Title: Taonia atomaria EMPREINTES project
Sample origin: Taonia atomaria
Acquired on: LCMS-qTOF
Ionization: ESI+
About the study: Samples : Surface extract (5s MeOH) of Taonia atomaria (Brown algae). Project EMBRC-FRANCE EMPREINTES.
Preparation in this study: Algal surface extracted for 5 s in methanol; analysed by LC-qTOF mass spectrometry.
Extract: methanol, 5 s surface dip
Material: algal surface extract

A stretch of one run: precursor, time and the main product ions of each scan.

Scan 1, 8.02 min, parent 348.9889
57.047[0.047]; 69.057[0.049]; 83.080[0.051]; 98.985[1.000]; 111.121[0.087]; 117.000[0.126]; 148.994[0.043]; 167.004[0.105]; 175.001[0.052]; 176.998[0.104]; 182.999[0.068]; 288.929[0.054]; 309.205[0.042]; 310.238[0.077]

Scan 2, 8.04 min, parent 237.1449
57.047[0.645]; 81.064[0.243]; 91.052[0.274]; 125.009[0.235]; 132.011[0.307]; 150.023[0.285]; 168.983[0.502]; 174.995[0.224]; 176.023[0.216]; 184.979[0.567]; 194.975[0.317]; 198.194[0.345]; 212.972[1.000]; 214.980[0.415]

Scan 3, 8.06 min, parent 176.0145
59.028[0.044]; 78.989[0.174]; 97.008[0.952]; 106.995[1.000]; 116.981[0.496]; 120.029[0.043]; 122.025[0.066]; 125.009[0.896]; 130.015[0.061]; 134.067[0.075]; 143.021[0.095]; 148.027[0.175]; 151.026[0.050]; 153.007[0.059]

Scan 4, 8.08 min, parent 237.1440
57.047[0.969]; 132.009[0.350]; 150.023[0.673]; 167.031[0.307]; 168.984[1.000]; 174.994[0.497]; 176.023[0.353]; 179.115[0.350]; 184.978[0.947]; 194.975[0.556]; 195.044[0.730]; 212.972[0.955]; 214.979[0.407]; 235.175[0.314]

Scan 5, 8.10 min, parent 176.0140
59.028[0.049]; 78.989[0.161]; 97.007[1.000]; 106.995[0.761]; 116.981[0.385]; 122.026[0.061]; 125.009[0.897]; 130.015[0.058]; 134.066[0.049]; 143.021[0.096]; 148.027[0.138]; 150.023[0.055]; 151.026[0.050]; 153.006[0.071]

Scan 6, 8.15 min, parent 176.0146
78.989[0.183]; 88.979[0.046]; 97.008[1.000]; 106.995[0.868]; 116.981[0.397]; 120.029[0.053]; 122.025[0.064]; 125.009[0.915]; 130.015[0.070]; 134.067[0.065]; 134.994[0.043]; 143.022[0.089]; 148.027[0.146]; 153.006[0.086]

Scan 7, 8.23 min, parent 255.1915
57.047[0.125]; 69.056[0.113]; 81.063[0.129]; 84.955[1.000]; 95.084[0.094]; 102.972[0.079]; 109.104[0.075]; 120.987[0.087]; 125.993[0.375]; 138.999[0.808]; 144.005[0.216]; 162.016[0.543]; 184.978[0.253]; 212.972[0.344]

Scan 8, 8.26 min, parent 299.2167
57.046[0.175]; 81.063[0.160]; 95.085[0.187]; 206.924[0.233]; 234.919[0.244]; 236.956[0.190]; 240.238[0.316]; 251.113[0.161]; 252.927[0.179]; 254.965[0.334]; 276.158[0.891]; 277.160[0.184]; 279.141[0.750]; 299.220[1.000]

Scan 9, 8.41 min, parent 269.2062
57.047[0.135]; 69.056[0.077]; 81.063[0.097]; 91.052[0.270]; 95.085[0.087]; 98.985[0.682]; 109.104[0.074]; 117.000[0.102]; 166.968[0.142]; 174.994[0.078]; 184.978[1.000]; 202.988[0.208]; 207.993[0.141]; 226.002[0.139]

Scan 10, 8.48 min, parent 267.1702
57.047[0.132]; 69.056[0.044]; 81.063[0.048]; 91.051[0.061]; 95.084[0.042]; 98.985[1.000]; 117.000[0.127]; 166.968[0.109]; 174.994[0.047]; 184.978[0.535]; 185.978[0.032]; 202.989[0.075]; 207.993[0.104]; 226.002[0.098]

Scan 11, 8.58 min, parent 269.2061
57.047[0.068]; 69.056[0.061]; 81.063[0.076]; 91.053[0.054]; 95.085[0.068]; 98.985[1.000]; 117.000[0.145]; 121.107[0.047]; 166.968[0.089]; 174.994[0.046]; 184.978[0.439]; 202.988[0.070]; 207.993[0.061]; 226.002[0.097]

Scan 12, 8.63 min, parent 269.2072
57.047[0.144]; 69.056[0.079]; 81.063[0.146]; 95.085[0.181]; 98.985[1.000]; 109.104[0.074]; 117.000[0.180]; 166.968[0.162]; 174.994[0.088]; 180.028[0.079]; 184.978[0.752]; 202.988[0.147]; 207.993[0.105]; 226.002[0.121]

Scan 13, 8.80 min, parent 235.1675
57.047[1.000]; 69.055[0.068]; 91.052[0.064]; 150.023[0.068]; 163.085[0.727]; 164.088[0.076]; 168.984[0.062]; 177.100[0.220]; 179.116[0.882]; 180.118[0.094]; 182.116[0.182]; 195.110[0.104]; 212.971[0.081]; 219.145[0.065]

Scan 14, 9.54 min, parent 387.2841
69.056[0.028]; 81.063[0.130]; 93.069[0.011]; 95.085[0.033]; 109.105[0.011]; 121.107[0.021]; 131.009[0.109]; 135.002[0.010]; 137.140[0.015]; 149.021[0.068]; 167.032[0.072]; 185.042[0.014]; 385.289[0.046]; 387.284[1.000]

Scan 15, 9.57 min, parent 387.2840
69.056[0.034]; 81.063[0.197]; 93.068[0.016]; 95.085[0.044]; 112.995[0.011]; 121.107[0.021]; 131.009[0.129]; 137.141[0.020]; 149.021[0.083]; 149.141[0.012]; 167.032[0.105]; 185.043[0.016]; 385.289[0.027]; 387.284[1.000]

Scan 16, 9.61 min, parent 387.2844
69.056[0.038]; 81.063[0.169]; 82.067[0.014]; 93.068[0.017]; 95.085[0.034]; 109.104[0.014]; 121.107[0.015]; 131.009[0.089]; 137.141[0.012]; 149.021[0.052]; 167.033[0.108]; 185.042[0.019]; 385.289[0.036]; 387.284[1.000]

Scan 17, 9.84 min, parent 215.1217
57.047[0.200]; 69.057[0.193]; 84.955[0.201]; 106.995[0.169]; 122.025[0.281]; 132.010[0.197]; 133.938[0.254]; 138.999[0.330]; 148.027[0.173]; 150.023[0.513]; 166.038[0.184]; 169.961[0.257]; 172.179[1.000]; 176.023[0.306]

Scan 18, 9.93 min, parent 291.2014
67.039[0.133]; 81.063[0.093]; 93.068[0.103]; 105.072[0.122]; 109.105[1.000]; 110.109[0.095]; 119.091[0.123]; 131.093[0.075]; 143.094[0.083]; 145.110[0.154]; 157.110[0.120]; 171.126[0.073]; 183.126[0.098]; 199.157[0.073]

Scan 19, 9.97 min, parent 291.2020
67.039[0.132]; 81.064[0.080]; 105.072[0.140]; 109.105[1.000]; 110.108[0.109]; 119.091[0.166]; 127.119[0.079]; 131.093[0.076]; 143.094[0.070]; 145.110[0.185]; 157.110[0.159]; 171.126[0.111]; 183.126[0.103]; 251.168[0.076]

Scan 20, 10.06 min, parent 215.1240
57.047[0.200]; 69.056[0.220]; 84.955[0.094]; 95.085[0.215]; 125.009[0.115]; 132.010[0.104]; 133.939[0.128]; 138.999[0.130]; 150.023[0.103]; 169.961[0.160]; 171.957[0.095]; 172.178[1.000]; 173.182[0.121]; 213.117[0.101]

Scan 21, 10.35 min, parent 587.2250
44.997[0.120]; 89.056[0.378]; 119.093[0.095]; 133.093[0.439]; 177.122[0.187]; 215.135[0.103]; 301.142[0.200]; 311.259[0.111]; 483.219[0.305]; 500.219[0.107]; 511.214[0.493]; 527.213[0.660]; 543.246[1.000]; 544.250[0.339]

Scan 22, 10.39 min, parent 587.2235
44.997[0.196]; 89.057[0.401]; 133.094[0.319]; 173.142[0.164]; 177.123[0.159]; 209.140[0.149]; 215.136[0.142]; 301.143[0.167]; 406.326[0.142]; 483.218[0.213]; 511.218[0.452]; 512.221[0.241]; 527.213[0.685]; 543.246[1.000]

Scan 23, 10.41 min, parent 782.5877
79.047[0.044]; 100.113[0.089]; 184.082[1.000]; 285.244[0.220]; 289.218[0.042]; 313.273[0.201]; 326.376[0.125]; 338.341[0.069]; 406.327[0.065]; 478.352[0.067]; 496.365[0.046]; 522.378[0.058]; 523.473[0.096]; 780.653[0.674]

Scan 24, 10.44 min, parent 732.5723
89.056[0.070]; 133.093[0.053]; 173.141[0.052]; 184.083[0.221]; 359.245[0.040]; 406.327[0.154]; 428.334[0.041]; 446.347[0.067]; 504.371[0.045]; 730.616[1.000]

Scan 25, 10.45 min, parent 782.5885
144.111[0.046]; 184.082[1.000]; 285.244[0.176]; 313.273[0.174]; 326.378[0.118]; 338.340[0.092]; 406.326[0.055]; 478.353[0.117]; 504.367[0.064]; 523.476[0.112]; 677.551[0.056]; 780.649[0.291]

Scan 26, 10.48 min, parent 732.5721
133.093[0.080]; 173.140[0.098]; 184.082[0.270]; 406.327[0.204]; 428.333[0.134]; 446.345[0.224]; 504.368[0.134]; 729.484[0.086]; 730.614[1.000]

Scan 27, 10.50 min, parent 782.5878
95.085[0.054]; 184.082[1.000]; 285.244[0.127]; 305.212[0.061]; 313.274[0.140]; 326.377[0.149]; 338.342[0.048]; 406.327[0.106]; 478.356[0.083]; 504.370[0.055]; 522.379[0.043]; 523.476[0.081]; 677.548[0.127]; 780.658[0.144]

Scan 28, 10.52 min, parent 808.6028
184.082[0.231]; 338.339[0.027]; 406.327[0.055]; 504.371[0.105]; 522.383[0.085]; 703.568[0.046]; 806.680[1.000]

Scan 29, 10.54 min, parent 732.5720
89.057[0.219]; 118.055[0.186]; 133.092[0.171]; 144.111[0.218]; 173.141[0.227]; 184.082[1.000]; 255.215[0.179]; 406.325[0.581]; 407.330[0.223]; 428.334[0.192]; 446.343[0.227]; 627.519[0.254]; 729.487[0.377]; 730.618[0.792]

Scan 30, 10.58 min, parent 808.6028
144.111[0.073]; 164.017[0.090]; 184.082[0.754]; 311.256[0.096]; 313.274[0.115]; 406.328[0.083]; 471.302[0.118]; 504.368[0.246]; 522.380[0.177]; 703.571[0.097]; 806.680[1.000]

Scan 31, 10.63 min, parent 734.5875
74.086[0.038]; 118.055[0.019]; 173.142[0.019]; 184.082[0.027]; 338.338[0.020]; 393.294[0.026]; 406.326[0.044]; 446.345[0.024]; 472.361[0.017]; 731.502[0.020]; 732.632[1.000]

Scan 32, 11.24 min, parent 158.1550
58.043[1.000]; 60.024[0.055]; 67.039[0.015]; 69.056[0.014]; 81.063[0.047]; 84.075[0.021]; 85.060[0.132]; 95.085[0.018]; 99.045[0.295]; 102.129[0.140]; 116.112[0.034]; 123.123[0.148]; 140.151[0.016]; 156.148[0.027]

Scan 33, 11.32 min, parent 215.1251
46.030[0.065]; 57.047[0.223]; 69.056[0.138]; 71.073[0.042]; 74.049[0.320]; 81.064[0.055]; 88.072[0.103]; 95.086[0.060]; 102.093[0.055]; 131.094[0.036]; 132.994[0.035]; 172.179[1.000]; 173.181[0.146]; 213.117[0.145]

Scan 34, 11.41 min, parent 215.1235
44.997[0.049]; 57.047[0.087]; 74.050[0.139]; 81.063[0.030]; 88.072[0.077]; 93.068[0.032]; 95.085[0.077]; 99.046[0.031]; 109.068[0.034]; 133.108[0.036]; 154.130[0.030]; 172.179[1.000]; 173.182[0.112]; 213.120[0.097]

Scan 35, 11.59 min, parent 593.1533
91.055[0.387]; 149.054[0.197]; 167.064[0.318]; 221.091[0.164]; 239.100[0.606]; 267.004[0.153]; 281.054[0.113]; 285.012[0.370]; 299.062[0.515]; 303.022[0.259]; 355.068[1.000]; 357.066[0.176]; 373.078[0.294]; 418.991[0.130]

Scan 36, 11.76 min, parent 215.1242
54.994[0.078]; 57.047[0.205]; 69.057[0.233]; 74.049[0.981]; 81.064[0.142]; 86.091[0.098]; 88.074[0.148]; 102.093[0.187]; 107.969[0.067]; 130.072[0.084]; 172.179[1.000]; 173.182[0.103]; 174.093[0.149]; 213.118[0.419]

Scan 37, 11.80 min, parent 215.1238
44.997[0.100]; 58.043[0.305]; 69.057[0.232]; 74.050[0.334]; 90.062[0.095]; 97.100[0.082]; 102.093[0.084]; 104.111[0.060]; 111.084[0.060]; 133.075[0.060]; 172.179[1.000]; 173.180[0.074]; 185.108[0.073]; 213.117[0.211]

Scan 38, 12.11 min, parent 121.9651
62.911[1.000]; 79.046[0.552]; 93.056[0.221]; 98.951[0.276]; 107.077[0.464]

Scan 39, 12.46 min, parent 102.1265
45.016[0.033]; 46.030[0.237]; 57.047[0.505]; 59.039[0.845]; 72.069[0.099]; 74.086[0.341]; 102.129[1.000]

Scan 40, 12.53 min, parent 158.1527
46.031[0.106]; 54.993[0.096]; 57.047[0.322]; 58.043[1.000]; 59.047[0.038]; 81.063[0.042]; 85.061[0.170]; 99.045[0.849]; 100.049[0.030]; 100.113[0.043]; 102.130[0.623]; 123.123[0.160]; 140.152[0.029]; 156.184[0.034]

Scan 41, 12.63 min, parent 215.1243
46.030[0.451]; 56.026[0.500]; 57.046[0.704]; 71.074[0.382]; 83.044[0.316]; 88.072[0.214]; 102.093[0.181]; 154.132[0.230]; 172.180[0.698]; 195.156[0.188]; 213.118[1.000]

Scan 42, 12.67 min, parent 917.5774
503.247[0.048]; 552.283[0.080]; 579.273[0.288]; 580.276[0.109]; 607.273[0.203]; 608.276[0.066]; 621.292[0.198]; 638.302[0.119]; 639.307[1.000]; 640.311[0.356]; 641.315[0.105]; 799.639[0.041]; 885.679[0.168]; 886.684[0.103]

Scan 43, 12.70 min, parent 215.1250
46.030[0.449]; 58.043[0.350]; 70.052[0.172]; 74.050[0.166]; 83.043[0.344]; 89.058[0.163]; 99.046[0.163]; 123.087[0.161]; 160.121[0.111]; 172.177[0.168]; 213.117[1.000]

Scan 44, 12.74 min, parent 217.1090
57.046[0.016]; 80.941[0.008]; 86.090[0.010]; 120.086[0.010]; 184.222[0.008]; 215.133[0.778]; 217.112[1.000]

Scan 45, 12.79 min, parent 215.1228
46.030[0.989]; 58.043[1.000]; 71.073[0.265]; 83.044[0.142]; 86.092[0.260]; 98.060[0.186]; 109.102[0.219]; 143.090[0.156]; 159.080[0.130]; 172.179[0.356]; 173.186[0.144]; 213.117[0.823]

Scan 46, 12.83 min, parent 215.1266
46.030[0.217]; 57.047[0.895]; 71.074[0.302]; 74.048[0.302]; 83.044[0.387]; 88.071[0.186]; 100.075[0.296]; 123.122[0.181]; 144.148[0.164]; 172.142[0.401]; 213.116[1.000]

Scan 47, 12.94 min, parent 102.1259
46.031[0.245]; 57.047[0.485]; 58.043[0.495]; 59.039[0.292]; 72.070[0.108]; 74.086[0.232]; 83.079[0.048]; 100.113[0.102]; 102.129[1.000]

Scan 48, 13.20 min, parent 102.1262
57.047[0.356]; 59.039[0.481]; 60.059[0.021]; 72.069[0.120]; 74.086[0.203]; 100.113[0.148]; 102.129[1.000]

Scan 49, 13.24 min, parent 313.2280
46.030[0.181]; 58.047[0.164]; 72.068[0.374]; 74.086[0.599]; 98.985[1.000]; 101.061[0.336]; 123.086[0.176]; 130.166[0.304]; 133.094[0.314]; 165.099[0.164]; 255.161[0.159]; 268.269[0.510]; 269.272[0.169]; 311.222[0.357]

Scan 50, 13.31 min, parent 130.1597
46.030[0.015]; 55.029[0.034]; 57.047[1.000]; 58.051[0.069]; 60.024[0.094]; 62.910[0.054]; 69.056[0.065]; 72.032[0.041]; 74.086[0.283]; 86.090[0.018]; 90.088[0.014]; 121.973[0.027]; 128.114[0.030]; 128.152[0.028]

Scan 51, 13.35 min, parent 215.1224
44.997[0.161]; 56.026[0.213]; 58.043[0.450]; 74.049[0.253]; 85.096[0.359]; 97.064[0.190]; 123.123[0.300]; 172.179[0.721]; 173.179[0.125]; 213.117[1.000]

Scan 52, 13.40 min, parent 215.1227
44.996[0.165]; 46.030[0.540]; 57.046[0.710]; 70.053[0.172]; 74.050[0.557]; 83.043[0.386]; 89.057[0.263]; 99.081[0.172]; 172.178[0.373]; 213.118[1.000]

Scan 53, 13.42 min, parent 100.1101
44.997[0.044]; 46.030[0.275]; 54.007[0.084]; 55.030[0.626]; 58.043[1.000]; 60.024[0.343]; 70.053[0.112]; 72.067[0.155]; 74.086[0.634]; 83.080[0.305]; 100.113[0.655]

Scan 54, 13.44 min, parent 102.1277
44.998[0.021]; 46.030[0.136]; 55.029[0.192]; 57.047[0.542]; 59.039[0.352]; 61.021[0.026]; 72.070[0.083]; 74.086[0.303]; 83.080[0.094]; 100.114[0.204]; 102.129[1.000]

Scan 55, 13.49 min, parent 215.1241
46.031[0.333]; 57.047[0.594]; 67.039[0.179]; 70.053[0.193]; 74.049[0.222]; 84.076[0.208]; 123.123[0.164]; 172.178[0.724]; 213.117[1.000]

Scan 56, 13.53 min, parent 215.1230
46.030[0.975]; 57.048[0.565]; 70.052[0.287]; 74.049[0.491]; 81.062[0.260]; 91.053[0.169]; 103.037[0.187]; 126.100[0.240]; 172.179[0.860]; 173.182[0.249]; 198.195[0.240]; 213.117[1.000]

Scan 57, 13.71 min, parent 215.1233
57.047[0.826]; 71.073[0.278]; 89.057[0.328]; 99.043[0.203]; 123.122[0.213]; 172.177[0.564]; 213.118[1.000]

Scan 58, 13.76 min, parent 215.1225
46.030[0.647]; 58.043[1.000]; 60.034[0.180]; 71.074[0.409]; 86.092[0.345]; 123.124[0.195]; 172.179[0.769]; 213.120[0.888]

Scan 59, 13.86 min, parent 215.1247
46.031[0.465]; 57.046[0.979]; 58.043[0.852]; 71.073[0.475]; 74.050[0.296]; 83.043[0.403]; 85.060[0.255]; 90.061[0.195]; 102.093[0.377]; 123.121[0.307]; 172.142[0.231]; 172.178[0.948]; 175.022[0.192]; 213.118[1.000]

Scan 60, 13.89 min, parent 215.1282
58.043[0.923]; 71.073[0.288]; 74.050[0.177]; 83.044[0.200]; 91.064[0.099]; 95.085[0.110]; 102.003[0.120]; 133.088[0.108]; 172.175[0.175]; 178.132[0.107]; 213.117[1.000]

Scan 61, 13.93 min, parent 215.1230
44.997[0.247]; 46.030[0.392]; 58.043[0.708]; 71.074[0.193]; 83.044[0.430]; 89.056[0.235]; 95.085[0.302]; 109.105[0.159]; 123.123[0.296]; 136.120[0.191]; 172.144[0.153]; 172.179[0.979]; 213.117[1.000]

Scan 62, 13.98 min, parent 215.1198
44.997[0.248]; 46.031[0.831]; 56.025[0.412]; 58.043[0.697]; 72.069[0.402]; 81.064[0.352]; 144.147[0.273]; 172.180[0.628]; 173.184[0.204]; 198.195[0.313]; 213.117[1.000]

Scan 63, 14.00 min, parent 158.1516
46.030[0.059]; 54.993[0.094]; 58.043[1.000]; 59.047[0.035]; 81.063[0.028]; 85.060[0.136]; 99.045[0.764]; 100.049[0.029]; 100.113[0.039]; 102.129[0.636]; 103.133[0.042]; 123.123[0.154]; 140.151[0.039]; 156.184[0.037]

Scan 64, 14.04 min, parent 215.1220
46.030[0.340]; 56.026[0.372]; 57.047[0.564]; 74.049[0.531]; 83.043[0.327]; 88.072[0.139]; 100.076[0.168]; 129.116[0.135]; 154.129[0.325]; 157.094[0.185]; 172.178[0.403]; 176.085[0.153]; 213.118[1.000]

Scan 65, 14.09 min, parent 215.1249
46.031[0.329]; 57.046[0.617]; 71.073[0.264]; 74.050[0.225]; 83.044[0.333]; 85.097[0.194]; 102.094[0.141]; 123.124[0.160]; 172.179[0.381]; 179.187[0.121]; 199.146[0.120]; 213.118[1.000]

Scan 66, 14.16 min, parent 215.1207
46.030[0.352]; 56.025[0.158]; 58.043[1.000]; 70.052[0.248]; 74.049[0.347]; 83.044[0.141]; 85.095[0.219]; 172.177[0.623]; 213.118[0.602]

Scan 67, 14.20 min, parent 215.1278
46.031[0.296]; 58.043[1.000]; 67.039[0.211]; 72.068[0.196]; 83.043[0.176]; 88.072[0.197]; 100.114[0.113]; 120.089[0.212]; 172.177[0.443]; 173.085[0.101]; 213.117[0.757]

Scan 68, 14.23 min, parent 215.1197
46.031[0.446]; 58.043[0.755]; 71.074[0.166]; 83.043[0.269]; 97.065[0.154]; 100.075[0.117]; 112.080[0.186]; 116.112[0.142]; 145.110[0.163]; 172.178[0.770]; 213.117[1.000]

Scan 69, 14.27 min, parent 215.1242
46.030[0.294]; 58.043[0.857]; 70.053[0.199]; 71.074[0.146]; 83.044[0.221]; 99.044[0.167]; 111.096[0.114]; 123.123[0.117]; 172.179[0.430]; 213.117[1.000]

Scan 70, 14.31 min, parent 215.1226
46.031[0.450]; 58.043[1.000]; 67.039[0.169]; 71.074[0.160]; 74.050[0.292]; 83.044[0.303]; 123.121[0.205]; 157.106[0.184]; 172.179[0.921]; 185.143[0.188]; 199.146[0.158]; 213.117[0.676]

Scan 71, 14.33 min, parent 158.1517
46.030[0.056]; 54.993[0.100]; 57.047[0.305]; 58.043[1.000]; 81.064[0.045]; 85.060[0.157]; 99.045[0.867]; 100.048[0.036]; 100.113[0.065]; 102.130[0.769]; 103.133[0.037]; 123.123[0.188]; 140.151[0.045]; 156.183[0.038]

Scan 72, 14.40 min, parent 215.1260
46.030[0.250]; 56.025[0.287]; 57.047[0.755]; 70.051[0.171]; 72.069[0.284]; 86.091[0.189]; 90.061[0.272]; 100.047[0.168]; 114.096[0.228]; 128.073[0.133]; 157.098[0.135]; 172.179[0.521]; 198.198[0.139]; 213.117[1.000]

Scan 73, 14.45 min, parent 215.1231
46.030[0.451]; 57.047[1.000]; 69.055[0.174]; 71.073[0.213]; 74.049[0.437]; 83.044[0.240]; 88.072[0.203]; 98.059[0.150]; 123.123[0.180]; 140.115[0.166]; 158.162[0.191]; 172.179[0.652]; 175.043[0.158]; 213.117[0.640]

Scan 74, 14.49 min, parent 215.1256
46.031[0.279]; 58.043[0.653]; 67.040[0.130]; 71.072[0.206]; 74.049[0.324]; 95.085[0.182]; 98.059[0.197]; 109.107[0.122]; 123.125[0.128]; 129.078[0.119]; 154.131[0.128]; 172.178[0.339]; 213.117[1.000]

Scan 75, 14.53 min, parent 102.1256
46.031[0.255]; 57.047[0.492]; 59.039[0.368]; 60.024[0.095]; 72.069[0.060]; 74.086[0.281]; 81.064[0.012]; 83.080[0.046]; 100.113[0.210]; 102.129[1.000]

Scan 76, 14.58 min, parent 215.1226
46.029[0.528]; 57.047[0.765]; 58.043[0.499]; 71.072[0.244]; 74.049[0.421]; 83.043[0.519]; 123.123[0.248]; 159.104[0.168]; 172.178[1.000]; 173.185[0.155]; 213.117[0.976]

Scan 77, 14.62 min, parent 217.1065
57.047[0.010]; 215.133[1.000]

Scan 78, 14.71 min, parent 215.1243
46.030[0.248]; 56.025[0.236]; 57.047[0.809]; 71.073[0.311]; 74.050[0.391]; 81.063[0.453]; 119.089[0.189]; 123.121[0.164]; 139.119[0.176]; 159.102[0.162]; 172.178[1.000]; 173.182[0.318]; 213.118[0.596]

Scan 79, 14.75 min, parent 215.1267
46.030[0.448]; 57.048[0.480]; 58.043[0.893]; 71.073[0.210]; 81.063[0.332]; 84.075[0.159]; 99.046[0.228]; 123.123[0.223]; 172.179[0.506]; 213.117[1.000]

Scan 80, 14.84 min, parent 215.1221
46.031[0.170]; 58.043[0.610]; 74.050[0.169]; 81.064[0.313]; 85.096[0.195]; 102.094[0.171]; 114.097[0.123]; 172.182[0.175]; 213.119[1.000]

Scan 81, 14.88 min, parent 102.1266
46.030[0.195]; 55.029[0.182]; 57.047[0.597]; 58.043[0.407]; 59.039[0.330]; 60.061[0.018]; 69.056[0.018]; 72.069[0.119]; 74.086[0.321]; 83.080[0.065]; 100.114[0.251]; 102.129[1.000]

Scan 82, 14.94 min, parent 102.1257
46.030[0.210]; 57.047[0.555]; 58.043[0.621]; 59.039[0.383]; 60.024[0.129]; 72.070[0.166]; 74.086[0.344]; 83.081[0.029]; 100.076[0.029]; 100.113[0.316]; 102.129[1.000]

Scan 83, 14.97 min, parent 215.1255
46.030[0.799]; 58.042[1.000]; 71.074[0.491]; 83.044[0.438]; 86.092[0.365]; 97.077[0.226]; 123.122[0.251]; 154.131[0.251]; 172.179[0.618]; 213.118[0.769]

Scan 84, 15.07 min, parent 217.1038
215.133[1.000]

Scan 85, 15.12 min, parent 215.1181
46.031[0.315]; 58.043[1.000]; 71.073[0.266]; 74.049[0.189]; 81.063[0.217]; 132.088[0.140]; 172.179[0.282]; 173.182[0.172]; 213.117[0.859]

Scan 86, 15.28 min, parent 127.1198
46.030[0.086]; 54.008[0.077]; 55.029[0.500]; 57.047[0.414]; 60.024[0.193]; 69.019[0.021]; 69.056[0.222]; 72.069[1.000]; 82.059[0.118]; 83.080[0.024]; 85.071[0.020]; 86.092[0.065]; 98.096[0.018]; 100.077[0.053]

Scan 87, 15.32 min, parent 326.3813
57.047[0.010]; 85.096[0.005]; 184.215[0.014]; 186.230[0.105]; 326.377[1.000]

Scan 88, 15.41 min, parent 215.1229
46.030[0.374]; 57.047[0.960]; 74.051[0.188]; 83.044[0.345]; 123.122[0.154]; 172.178[0.595]; 213.117[1.000]

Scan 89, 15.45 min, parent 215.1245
46.030[0.597]; 58.043[0.848]; 71.074[0.382]; 74.050[0.351]; 83.044[0.280]; 123.123[0.269]; 172.179[1.000]; 213.118[0.769]

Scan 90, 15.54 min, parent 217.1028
215.133[1.000]; 215.264[0.023]

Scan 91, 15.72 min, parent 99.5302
55.029[0.074]; 56.942[0.585]; 57.046[0.017]; 58.043[0.013]; 59.028[0.114]; 60.024[1.000]; 61.008[0.016]; 71.048[0.014]; 74.965[0.020]; 79.009[0.012]; 82.059[0.011]; 83.079[0.014]; 92.985[0.018]; 97.028[0.037]
